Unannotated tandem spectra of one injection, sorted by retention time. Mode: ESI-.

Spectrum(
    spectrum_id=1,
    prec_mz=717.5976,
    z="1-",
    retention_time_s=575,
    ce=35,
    data={674.563: 1.000, 628.528: 0.620, 112.985: 0.446, 656.556: 0.297, 306.207: 0.268, 132.027: 0.225, 468.208: 0.211, 154.198: 0.209, 598.217: 0.207, 200.108: 0.198, 113.151: 0.195, 135.029: 0.191}
)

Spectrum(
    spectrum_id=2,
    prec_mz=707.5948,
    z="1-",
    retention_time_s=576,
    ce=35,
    data={669.625: 1.000, 707.600: 0.574, 671.632: 0.137, 661.578: 0.066, 667.348: 0.056, 189.058: 0.053, 681.249: 0.052, 145.951: 0.051, 521.922: 0.051, 183.016: 0.044, 174.134: 0.044, 88.013: 0.044, 147.184: 0.041}
)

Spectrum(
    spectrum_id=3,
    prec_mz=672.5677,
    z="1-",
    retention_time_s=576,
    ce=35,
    data={240.984: 1.000, 262.210: 0.987, 87.942: 0.957, 224.072: 0.944, 482.770: 0.924, 530.706: 0.924, 85.030: 0.850, 249.861: 0.838, 564.395: 0.834, 126.090: 0.788}
)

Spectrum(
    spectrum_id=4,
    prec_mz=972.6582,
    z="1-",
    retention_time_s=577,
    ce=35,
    data={795.562: 1.000, 777.552: 0.360, 688.484: 0.209, 909.648: 0.191, 586.153: 0.177, 895.145: 0.171, 708.566: 0.162, 651.922: 0.159, 204.843: 0.136, 201.868: 0.134, 160.890: 0.127, 126.018: 0.099, 99.880: 0.089}
)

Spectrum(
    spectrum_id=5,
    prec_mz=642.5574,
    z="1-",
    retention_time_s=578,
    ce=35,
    data={596.372: 1.000, 506.321: 0.926, 464.274: 0.758, 596.588: 0.361, 481.001: 0.261, 463.275: 0.253, 336.260: 0.219, 220.842: 0.214, 137.867: 0.199, 317.192: 0.191, 308.908: 0.184, 203.018: 0.177}
)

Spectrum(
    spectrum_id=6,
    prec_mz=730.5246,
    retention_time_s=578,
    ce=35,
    data={462.288: 1.000, 684.436: 0.914, 558.413: 0.886, 552.339: 0.869, 594.385: 0.612, 730.529: 0.453, 261.132: 0.187, 375.239: 0.104, 554.316: 0.099, 447.280: 0.096, 158.976: 0.093, 543.387: 0.089, 414.007: 0.064, 268.943: 0.062, 456.189: 0.061, 160.905: 0.054}
)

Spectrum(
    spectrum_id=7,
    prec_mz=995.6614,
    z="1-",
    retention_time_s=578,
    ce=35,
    data={112.985: 1.000, 799.665: 0.723, 393.439: 0.483, 362.759: 0.425, 810.284: 0.417, 844.549: 0.417, 233.943: 0.365, 239.194: 0.353, 98.854: 0.227}
)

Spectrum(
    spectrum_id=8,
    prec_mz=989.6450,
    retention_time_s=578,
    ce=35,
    data={943.782: 1.000, 913.521: 0.306, 395.795: 0.294, 623.124: 0.294, 499.948: 0.291, 276.866: 0.281, 174.955: 0.255, 382.260: 0.255, 218.118: 0.245, 173.179: 0.222, 156.051: 0.216, 121.835: 0.208}
)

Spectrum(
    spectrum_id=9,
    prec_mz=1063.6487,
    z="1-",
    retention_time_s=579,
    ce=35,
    data={745.375: 1.000, 112.985: 0.894, 247.847: 0.731, 247.862: 0.684, 458.532: 0.653, 158.140: 0.510, 104.047: 0.442, 109.036: 0.411}
)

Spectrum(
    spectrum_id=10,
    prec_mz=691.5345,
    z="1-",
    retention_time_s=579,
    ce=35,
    data={646.531: 1.000, 628.520: 0.715, 646.607: 0.073, 627.521: 0.026, 645.529: 0.024, 390.373: 0.023, 376.348: 0.022, 628.201: 0.021, 220.008: 0.021, 335.823: 0.021, 562.563: 0.021, 662.825: 0.021}
)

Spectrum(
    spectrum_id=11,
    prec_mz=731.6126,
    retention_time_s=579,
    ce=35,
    data={685.439: 1.000, 559.417: 0.913, 463.290: 0.841, 553.340: 0.672, 595.388: 0.604, 462.287: 0.344, 558.412: 0.245, 552.337: 0.227, 594.383: 0.153, 535.802: 0.121, 152.082: 0.120, 481.299: 0.115, 617.182: 0.111, 309.059: 0.109, 375.237: 0.106, 685.962: 0.101}
)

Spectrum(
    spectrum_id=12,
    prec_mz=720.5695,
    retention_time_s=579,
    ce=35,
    data={674.567: 1.000, 628.525: 0.951, 319.980: 0.338, 436.283: 0.324, 559.802: 0.314, 632.636: 0.302, 146.056: 0.290, 188.877: 0.281}
)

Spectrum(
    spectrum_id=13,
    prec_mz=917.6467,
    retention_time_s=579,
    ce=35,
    data={279.236: 1.000, 236.272: 0.945, 274.857: 0.869, 173.803: 0.868, 191.129: 0.850, 231.263: 0.823, 118.961: 0.724, 102.956: 0.688, 111.886: 0.503}
)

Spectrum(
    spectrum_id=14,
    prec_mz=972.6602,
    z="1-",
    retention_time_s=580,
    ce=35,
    data={795.560: 1.000, 777.553: 0.445, 909.647: 0.260, 345.235: 0.165, 587.530: 0.164, 748.907: 0.160, 215.911: 0.139, 311.088: 0.136, 182.834: 0.127, 149.871: 0.119, 120.088: 0.093}
)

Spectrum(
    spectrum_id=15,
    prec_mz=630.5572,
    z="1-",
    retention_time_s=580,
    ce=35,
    data={590.545: 1.000, 584.364: 0.992, 494.308: 0.963, 179.225: 0.956, 385.727: 0.923, 330.390: 0.907, 259.233: 0.891, 396.663: 0.881, 78.893: 0.880, 108.867: 0.849, 89.927: 0.843, 113.081: 0.837}
)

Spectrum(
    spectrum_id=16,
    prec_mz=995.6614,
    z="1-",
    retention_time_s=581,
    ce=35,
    data={112.985: 1.000, 434.517: 0.787, 799.671: 0.782, 904.534: 0.665, 295.042: 0.621, 193.884: 0.604, 614.464: 0.595, 395.905: 0.591, 482.666: 0.580, 145.102: 0.491, 121.907: 0.388, 98.081: 0.352}
)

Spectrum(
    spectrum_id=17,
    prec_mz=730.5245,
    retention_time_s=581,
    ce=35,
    data={684.436: 1.000, 462.288: 0.818, 552.338: 0.675, 594.386: 0.519, 558.412: 0.421, 375.238: 0.099, 536.303: 0.059, 115.921: 0.051, 496.284: 0.051, 158.975: 0.047, 184.044: 0.046, 100.934: 0.045, 261.131: 0.045, 473.662: 0.045, 214.124: 0.042, 418.059: 0.041}
)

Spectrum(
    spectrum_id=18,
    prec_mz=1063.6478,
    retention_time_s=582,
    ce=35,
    data={947.047: 1.000, 947.149: 0.992, 519.864: 0.859, 619.155: 0.831, 827.981: 0.831, 672.871: 0.799, 494.770: 0.788, 322.699: 0.749, 172.977: 0.718, 148.026: 0.679, 197.076: 0.639, 111.964: 0.601, 118.106: 0.563, 144.867: 0.555, 112.985: 0.475, 109.000: 0.464}
)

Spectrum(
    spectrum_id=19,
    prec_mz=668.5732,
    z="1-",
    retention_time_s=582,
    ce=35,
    data={326.729: 1.000, 203.002: 0.957, 578.725: 0.883, 193.124: 0.859, 292.145: 0.850, 478.443: 0.845, 127.015: 0.816, 387.191: 0.813, 107.076: 0.759}
)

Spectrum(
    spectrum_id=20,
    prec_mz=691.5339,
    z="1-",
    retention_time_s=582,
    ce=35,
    data={646.531: 1.000, 628.520: 0.774, 646.609: 0.081, 645.526: 0.030, 390.373: 0.026, 276.005: 0.022, 649.348: 0.022, 350.087: 0.020}
)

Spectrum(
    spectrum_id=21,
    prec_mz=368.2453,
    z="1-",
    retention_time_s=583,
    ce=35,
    data={324.092: 1.000, 296.097: 0.588, 224.075: 0.468, 321.015: 0.242, 98.091: 0.234, 169.133: 0.217, 84.023: 0.211, 356.676: 0.199}
)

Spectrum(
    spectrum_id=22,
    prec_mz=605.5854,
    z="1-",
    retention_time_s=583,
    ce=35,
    data={605.586: 1.000, 227.200: 0.515, 199.169: 0.219, 558.409: 0.204, 100.933: 0.182, 158.975: 0.171, 255.232: 0.114, 297.278: 0.053, 115.920: 0.051, 88.015: 0.042, 466.078: 0.040, 209.191: 0.037, 433.355: 0.034, 401.152: 0.033}
)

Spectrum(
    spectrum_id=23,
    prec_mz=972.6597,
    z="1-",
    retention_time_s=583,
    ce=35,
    data={795.562: 1.000, 777.551: 0.614, 794.557: 0.530, 354.164: 0.260, 390.218: 0.247, 559.751: 0.226, 168.981: 0.220, 418.381: 0.216, 146.998: 0.183, 145.162: 0.168, 127.825: 0.166}
)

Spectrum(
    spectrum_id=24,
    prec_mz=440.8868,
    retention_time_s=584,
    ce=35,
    data={174.955: 1.000, 304.912: 0.937, 146.960: 0.320, 290.172: 0.092, 70.009: 0.081, 117.840: 0.076, 394.089: 0.074, 75.026: 0.072, 191.153: 0.069, 342.930: 0.068}
)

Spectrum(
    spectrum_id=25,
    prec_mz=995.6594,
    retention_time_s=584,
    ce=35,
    data={854.744: 1.000, 946.516: 0.862, 676.097: 0.828, 372.850: 0.779, 212.146: 0.650, 160.080: 0.561, 125.942: 0.559, 116.091: 0.552, 116.913: 0.542, 111.016: 0.479, 109.927: 0.472, 102.867: 0.448}
)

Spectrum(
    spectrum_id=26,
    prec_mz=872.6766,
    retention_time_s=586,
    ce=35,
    data={826.670: 1.000, 872.670: 0.670, 398.701: 0.402, 677.390: 0.363, 110.975: 0.214, 92.908: 0.163}
)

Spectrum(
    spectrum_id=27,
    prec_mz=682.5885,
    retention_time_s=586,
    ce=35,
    data={143.832: 1.000, 334.770: 0.930, 280.207: 0.924, 398.374: 0.906, 282.028: 0.862}
)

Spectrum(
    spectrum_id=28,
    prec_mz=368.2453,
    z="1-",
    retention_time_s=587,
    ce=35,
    data={324.092: 1.000, 296.097: 0.830, 224.076: 0.437, 199.044: 0.293, 240.939: 0.255, 68.005: 0.253, 266.876: 0.244, 137.857: 0.236}
)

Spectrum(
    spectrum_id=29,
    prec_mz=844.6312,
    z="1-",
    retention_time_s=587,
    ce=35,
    data={716.814: 1.000, 241.226: 0.905, 839.903: 0.894, 320.327: 0.869, 537.446: 0.809, 192.845: 0.808, 261.252: 0.807, 646.372: 0.792, 205.201: 0.766}
)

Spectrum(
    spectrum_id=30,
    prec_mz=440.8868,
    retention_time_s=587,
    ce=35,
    data={174.955: 1.000, 304.912: 0.735, 146.960: 0.351, 165.809: 0.068, 121.982: 0.064, 66.080: 0.061}
)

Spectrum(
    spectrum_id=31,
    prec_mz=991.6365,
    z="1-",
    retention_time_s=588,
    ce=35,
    data={866.602: 1.000, 427.297: 0.590, 213.904: 0.513, 100.933: 0.507, 297.209: 0.496, 171.964: 0.488, 112.985: 0.481, 185.919: 0.432, 128.010: 0.398, 106.903: 0.379, 108.939: 0.365, 109.873: 0.308}
)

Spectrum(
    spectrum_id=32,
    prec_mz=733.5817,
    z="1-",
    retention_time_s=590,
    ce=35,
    data={628.521: 1.000, 688.577: 0.864, 598.381: 0.279, 435.478: 0.272, 594.831: 0.268, 411.881: 0.267, 454.156: 0.263, 409.802: 0.248, 175.994: 0.240, 197.123: 0.224, 193.805: 0.219, 248.154: 0.216, 143.897: 0.213, 94.086: 0.146}
)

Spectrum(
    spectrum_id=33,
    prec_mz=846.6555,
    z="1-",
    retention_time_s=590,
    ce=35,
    data={846.657: 1.000, 310.290: 0.181, 499.047: 0.166, 810.685: 0.158, 577.207: 0.150, 142.135: 0.110, 126.958: 0.110, 93.954: 0.083, 94.958: 0.071}
)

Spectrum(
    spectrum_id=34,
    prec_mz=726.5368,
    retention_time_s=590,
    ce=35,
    data={112.986: 1.000, 711.539: 0.749, 680.622: 0.558, 696.512: 0.329, 676.589: 0.294, 269.964: 0.287, 207.159: 0.278, 498.606: 0.270, 176.043: 0.266, 112.865: 0.259, 123.020: 0.245}
)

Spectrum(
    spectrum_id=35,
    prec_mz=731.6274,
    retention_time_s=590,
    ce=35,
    data={685.438: 1.000, 553.340: 0.576, 595.389: 0.535, 463.290: 0.425, 685.647: 0.351, 646.616: 0.292, 462.288: 0.274, 552.337: 0.199, 594.384: 0.163, 84.009: 0.146, 623.887: 0.100, 591.296: 0.098, 170.097: 0.094, 224.904: 0.094, 404.321: 0.092, 546.558: 0.091, 613.409: 0.090, 672.498: 0.089, 176.215: 0.080, 100.934: 0.079, 151.108: 0.076, 103.953: 0.076}
)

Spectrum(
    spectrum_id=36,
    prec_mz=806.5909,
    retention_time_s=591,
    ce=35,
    data={628.520: 1.000, 760.617: 0.570, 627.518: 0.256, 158.974: 0.132, 100.933: 0.125, 115.920: 0.072, 610.508: 0.039, 742.606: 0.033}
)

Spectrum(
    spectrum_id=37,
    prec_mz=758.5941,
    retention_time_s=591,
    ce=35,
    data={110.975: 1.000, 712.455: 0.294, 227.738: 0.193, 337.232: 0.178, 411.304: 0.167, 104.875: 0.122}
)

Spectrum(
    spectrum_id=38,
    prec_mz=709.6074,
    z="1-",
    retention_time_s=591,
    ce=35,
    data={663.614: 1.000, 384.263: 0.141, 112.986: 0.140, 272.149: 0.129, 283.212: 0.127, 496.722: 0.126, 93.929: 0.125}
)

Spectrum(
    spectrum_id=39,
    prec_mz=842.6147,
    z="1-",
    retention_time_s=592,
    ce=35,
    data={158.975: 1.000, 100.933: 0.745, 115.920: 0.610, 796.558: 0.487, 778.551: 0.268, 706.498: 0.102, 514.046: 0.096, 175.977: 0.088, 344.786: 0.083, 510.799: 0.079, 803.810: 0.075, 221.257: 0.074, 132.152: 0.067, 202.897: 0.064, 136.028: 0.061, 166.049: 0.058, 126.077: 0.054, 106.860: 0.052, 97.949: 0.050}
)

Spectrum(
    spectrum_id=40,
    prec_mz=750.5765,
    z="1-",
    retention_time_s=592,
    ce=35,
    data={102.956: 1.000, 641.150: 0.921, 462.775: 0.886, 507.879: 0.800, 508.250: 0.782, 294.055: 0.754, 730.692: 0.749, 317.815: 0.736, 620.285: 0.735, 410.919: 0.719, 608.344: 0.710, 231.981: 0.658, 318.091: 0.628, 161.179: 0.593, 187.919: 0.582, 111.070: 0.455, 99.131: 0.350, 89.078: 0.329}
)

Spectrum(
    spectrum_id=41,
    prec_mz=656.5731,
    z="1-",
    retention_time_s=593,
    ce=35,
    data={656.574: 1.000, 307.213: 0.353, 255.800: 0.320, 270.304: 0.318, 179.779: 0.315, 297.143: 0.310, 509.889: 0.305, 266.266: 0.300, 271.241: 0.299, 281.310: 0.292, 247.718: 0.287}
)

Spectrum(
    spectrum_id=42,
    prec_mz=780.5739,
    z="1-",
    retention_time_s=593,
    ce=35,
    data={158.974: 1.000, 100.933: 0.940, 115.920: 0.547, 96.959: 0.248, 262.107: 0.142, 248.294: 0.136, 449.415: 0.136, 96.969: 0.122, 147.031: 0.115, 126.942: 0.110, 123.043: 0.100, 105.855: 0.096, 106.974: 0.096, 94.962: 0.072}
)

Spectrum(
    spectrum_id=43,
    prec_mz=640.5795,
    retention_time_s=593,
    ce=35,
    data={174.955: 1.000, 507.854: 0.998, 533.809: 0.958, 368.079: 0.835, 223.088: 0.783, 164.926: 0.774, 306.967: 0.768, 320.118: 0.761, 297.807: 0.756, 332.264: 0.752, 164.993: 0.746, 375.127: 0.735, 155.045: 0.708}
)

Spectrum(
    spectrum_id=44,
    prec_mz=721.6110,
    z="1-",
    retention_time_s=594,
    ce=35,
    data={683.641: 1.000, 721.617: 0.647, 685.647: 0.132, 338.352: 0.066, 384.357: 0.056, 337.348: 0.039, 675.561: 0.024, 426.396: 0.022, 439.400: 0.022, 427.399: 0.021}
)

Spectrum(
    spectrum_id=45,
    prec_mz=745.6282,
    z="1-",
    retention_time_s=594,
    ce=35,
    data={415.397: 1.000, 254.259: 0.954, 384.781: 0.901, 393.797: 0.862, 189.080: 0.767, 177.794: 0.734, 109.891: 0.541, 97.078: 0.520}
)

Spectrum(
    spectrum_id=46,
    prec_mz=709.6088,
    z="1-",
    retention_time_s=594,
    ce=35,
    data={663.615: 1.000, 619.566: 0.197, 605.868: 0.160, 172.204: 0.157, 112.985: 0.155, 691.053: 0.153, 481.559: 0.136, 507.773: 0.134, 523.578: 0.133, 152.875: 0.132}
)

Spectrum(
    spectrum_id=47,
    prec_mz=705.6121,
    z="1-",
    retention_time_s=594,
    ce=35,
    data={290.251: 1.000, 558.670: 0.979, 565.743: 0.910, 491.884: 0.870, 333.124: 0.861, 152.985: 0.853, 374.216: 0.836, 341.893: 0.829, 401.202: 0.804, 122.053: 0.802, 335.851: 0.799, 99.947: 0.789, 90.937: 0.769}
)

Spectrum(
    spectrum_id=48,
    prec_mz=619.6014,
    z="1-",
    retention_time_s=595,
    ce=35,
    data={173.407: 1.000, 147.311: 0.531, 147.301: 0.238, 147.320: 0.237, 147.331: 0.162, 147.292: 0.162, 81.560: 0.150, 587.601: 0.141, 147.339: 0.140, 172.484: 0.135, 98.445: 0.120, 81.199: 0.120, 81.428: 0.113, 87.267: 0.106, 92.287: 0.100}
)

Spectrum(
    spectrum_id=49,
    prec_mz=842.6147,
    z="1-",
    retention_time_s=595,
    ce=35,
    data={158.974: 1.000, 100.933: 0.719, 115.920: 0.454, 796.561: 0.280, 778.548: 0.102, 706.497: 0.077, 750.610: 0.065, 496.015: 0.050, 517.098: 0.038, 124.146: 0.038, 126.953: 0.031, 124.001: 0.029, 146.076: 0.028, 105.903: 0.021}
)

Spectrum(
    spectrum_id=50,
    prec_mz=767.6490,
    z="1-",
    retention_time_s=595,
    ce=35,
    data={682.632: 1.000, 721.571: 0.222, 383.352: 0.155, 337.345: 0.149, 631.520: 0.122, 438.392: 0.102, 426.392: 0.079, 629.524: 0.063, 189.024: 0.060, 654.254: 0.057, 292.358: 0.053, 237.240: 0.044, 93.903: 0.033, 101.978: 0.028, 89.978: 0.022}
)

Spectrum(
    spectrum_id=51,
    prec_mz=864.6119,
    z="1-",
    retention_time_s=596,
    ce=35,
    data={112.985: 1.000, 180.972: 0.153, 682.633: 0.091, 483.447: 0.067, 266.967: 0.061, 108.026: 0.041, 108.044: 0.040, 100.025: 0.036, 90.098: 0.032, 92.916: 0.031}
)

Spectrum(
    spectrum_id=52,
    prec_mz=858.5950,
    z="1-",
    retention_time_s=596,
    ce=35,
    data={174.955: 1.000, 146.960: 0.484, 794.561: 0.201, 776.553: 0.146, 641.490: 0.098, 412.853: 0.087, 229.126: 0.084, 624.699: 0.078, 359.008: 0.076, 315.269: 0.076, 304.324: 0.074, 311.046: 0.073, 101.849: 0.048}
)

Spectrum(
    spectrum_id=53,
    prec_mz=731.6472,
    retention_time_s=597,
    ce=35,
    data={685.648: 1.000, 685.438: 0.472, 553.340: 0.367, 463.290: 0.336, 595.388: 0.254, 462.289: 0.187, 552.337: 0.110, 338.351: 0.104, 683.640: 0.087, 339.355: 0.085, 376.241: 0.058, 490.329: 0.053, 384.356: 0.053, 301.288: 0.047, 484.528: 0.045, 98.960: 0.044, 123.123: 0.042, 247.183: 0.042, 151.954: 0.042}
)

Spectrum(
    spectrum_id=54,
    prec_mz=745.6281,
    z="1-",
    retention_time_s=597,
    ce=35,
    data={621.503: 1.000, 627.034: 0.996, 573.312: 0.983, 269.779: 0.948, 477.291: 0.932, 293.209: 0.922, 643.443: 0.916, 210.849: 0.913, 158.804: 0.762, 172.198: 0.757, 113.912: 0.616, 104.998: 0.530}
)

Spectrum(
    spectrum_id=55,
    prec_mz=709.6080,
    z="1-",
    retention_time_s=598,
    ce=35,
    data={663.612: 1.000, 112.985: 0.805, 615.594: 0.674, 360.389: 0.633, 125.854: 0.587, 98.132: 0.587, 403.333: 0.562}
)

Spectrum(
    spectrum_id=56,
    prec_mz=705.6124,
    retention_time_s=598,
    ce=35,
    data={449.750: 1.000, 97.100: 0.961, 627.523: 0.877, 583.828: 0.856, 419.076: 0.816, 273.167: 0.774, 84.866: 0.755, 425.820: 0.751, 154.968: 0.733}
)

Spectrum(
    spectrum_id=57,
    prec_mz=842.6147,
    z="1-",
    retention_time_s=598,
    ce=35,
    data={796.559: 1.000, 158.975: 0.638, 778.549: 0.600, 100.933: 0.385, 115.920: 0.304, 706.495: 0.253, 241.286: 0.197, 112.985: 0.197, 420.898: 0.164, 589.536: 0.163, 627.256: 0.157, 467.861: 0.151, 290.872: 0.149, 308.730: 0.140, 302.353: 0.138, 124.119: 0.130, 144.049: 0.103, 126.978: 0.098, 104.097: 0.092, 120.085: 0.091}
)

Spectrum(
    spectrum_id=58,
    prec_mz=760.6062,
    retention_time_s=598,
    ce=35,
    data={112.985: 1.000, 139.006: 0.232, 202.257: 0.219, 714.622: 0.206, 335.122: 0.197, 192.789: 0.193, 154.078: 0.172, 152.146: 0.170, 151.956: 0.161, 112.989: 0.139, 112.021: 0.126, 114.061: 0.125, 110.923: 0.120, 120.054: 0.116, 88.048: 0.100, 88.044: 0.095}
)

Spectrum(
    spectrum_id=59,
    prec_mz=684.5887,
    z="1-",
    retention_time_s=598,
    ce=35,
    data={506.320: 1.000, 638.417: 0.625, 505.317: 0.278, 112.985: 0.193, 602.331: 0.106, 218.143: 0.096, 224.966: 0.088, 107.098: 0.080, 193.824: 0.076}
)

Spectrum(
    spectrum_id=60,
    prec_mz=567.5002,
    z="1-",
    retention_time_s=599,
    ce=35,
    data={164.927: 1.000, 294.885: 1.000, 496.431: 0.806, 85.096: 0.691, 128.017: 0.665}
)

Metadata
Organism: Homo sapiens
Mass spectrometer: Obitrap ID-X Tribrid
Decomposition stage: Skeletonised
Material: tibial bone
Clinical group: deceased body donor
Time: 219 days post-mortem
Method: HILIC, negative ESI, metabolomics
Study: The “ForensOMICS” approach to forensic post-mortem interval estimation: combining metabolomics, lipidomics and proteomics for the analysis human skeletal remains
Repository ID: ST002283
